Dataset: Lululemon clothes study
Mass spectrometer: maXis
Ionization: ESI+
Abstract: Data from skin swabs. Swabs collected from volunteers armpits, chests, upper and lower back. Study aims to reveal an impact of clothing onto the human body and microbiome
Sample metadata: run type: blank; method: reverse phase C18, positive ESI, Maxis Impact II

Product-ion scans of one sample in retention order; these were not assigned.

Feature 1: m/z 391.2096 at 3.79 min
391.209:100 389.226:23 300.120:16 261.183:16 389.194:14 329.174:13 202.114:13 216.105:13 333.175:13 276.072:12 295.196:12 93.068:12 233.154:12 316.111:12 389.272:12 209.078:11 205.118:11 375.240:11 251.130:10 372.221:10 278.247:10 373.155:10

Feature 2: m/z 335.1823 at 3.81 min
335.185:100 323.136:21 288.143:17 287.123:16 191.047:15 92.035:14 178.166:14 115.074:14 221.066:14 333.192:13 115.112:13 123.043:13 165.049:13 270.112:13 291.156:13 209.078:12 227.142:12 120.090:12 175.065:11 211.134:11 265.140:11 319.156:11

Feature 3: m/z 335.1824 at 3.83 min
335.182:100 167.064:17 254.036:16 121.100:16 165.095:15 137.101:15 206.068:15 268.135:15 299.151:15 320.089:14 251.061:13 231.133:13 168.069:12 99.053:11 155.110:11 315.156:11 321.109:11 97.060:10 208.097:10 289.154:10 318.154:10 317.164:10

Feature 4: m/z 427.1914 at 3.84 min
427.191:100 283.154:36 143.095:33 335.670:33 124.088:30 267.117:30 197.114:29 211.084:28 368.148:28 355.136:27 389.189:26 207.033:25 245.061:25 415.481:25 273.144:24 286.111:24 99.051:23 137.080:23 279.161:23 340.110:23 406.988:23 165.087:22

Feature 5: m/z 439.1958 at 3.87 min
437.291:100 437.221:50 419.275:37 437.240:35 184.073:34 251.124:34 318.094:33 157.126:30 275.169:30 395.176:30 414.175:30 101.059:29 235.131:29 95.086:28 342.111:25 244.105:24 376.112:24 383.107:24 421.252:24 280.183:24 302.069:24 391.274:24

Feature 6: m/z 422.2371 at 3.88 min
217.106:100 200.148:92 243.116:90 385.231:86 420.239:86 123.039:82 177.057:82 199.097:71 247.035:71 331.165:71 121.067:69 369.242:69 402.665:65 213.100:63 265.082:63 388.208:63 245.111:61 245.151:61 334.172:61 403.305:61 151.072:59 175.112:59

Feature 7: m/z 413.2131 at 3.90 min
413.217:100 411.233:20 285.074:11 177.089:9 183.156:9 253.106:9 209.133:9 319.103:9 374.048:9 379.248:9 411.199:9 127.076:9 397.209:9 184.073:8 377.223:8 99.077:8 161.057:8 175.146:8 395.746:8 276.032:8 399.237:8 145.103:7

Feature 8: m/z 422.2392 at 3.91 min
217.142:100 363.216:96 123.083:81 107.086:75 387.278:75 265.127:73 385.218:73 217.116:71 227.143:69 277.111:67 209.090:62 243.135:62 161.148:60 208.155:60 223.090:60 303.108:60 349.272:60 316.118:58 387.250:58 189.108:54 331.117:54 264.129:52

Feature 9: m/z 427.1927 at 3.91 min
425.216:100 427.193:97 202.114:15 393.183:15 294.119:13 385.270:13 203.075:13 183.134:12 393.242:12 409.203:12 167.069:11 183.067:11 189.133:11 205.120:11 213.052:11 233.108:11 299.127:11 411.183:11 167.100:11 223.122:11 235.092:11 319.103:11

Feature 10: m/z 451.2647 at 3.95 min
451.267:100 449.251:94 251.165:40 263.053:21 435.271:21 183.107:20 308.153:20 275.143:20 173.096:18 241.065:18 191.105:18 295.077:18 307.119:18 389.433:18 449.291:18 362.211:17 433.215:17 292.162:16 299.079:16 303.181:16 279.134:15 291.149:15

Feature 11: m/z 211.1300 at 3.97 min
211.130:100 167.064:26 151.074:26 81.073:23 83.046:23 133.095:19 195.126:18 193.136:17 134.107:16 132.083:15 135.080:15 175.151:15 199.085:14 149.059:12

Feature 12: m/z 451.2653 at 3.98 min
451.266:100 433.248:36 449.255:23 279.121:21 173.042:20 283.134:19 236.134:17 215.195:17 361.101:17 119.049:16 323.175:16 211.122:16 410.665:16 175.107:15 250.159:15 449.216:14 261.137:14 325.172:14 418.205:14 149.059:14 249.116:14 125.092:13
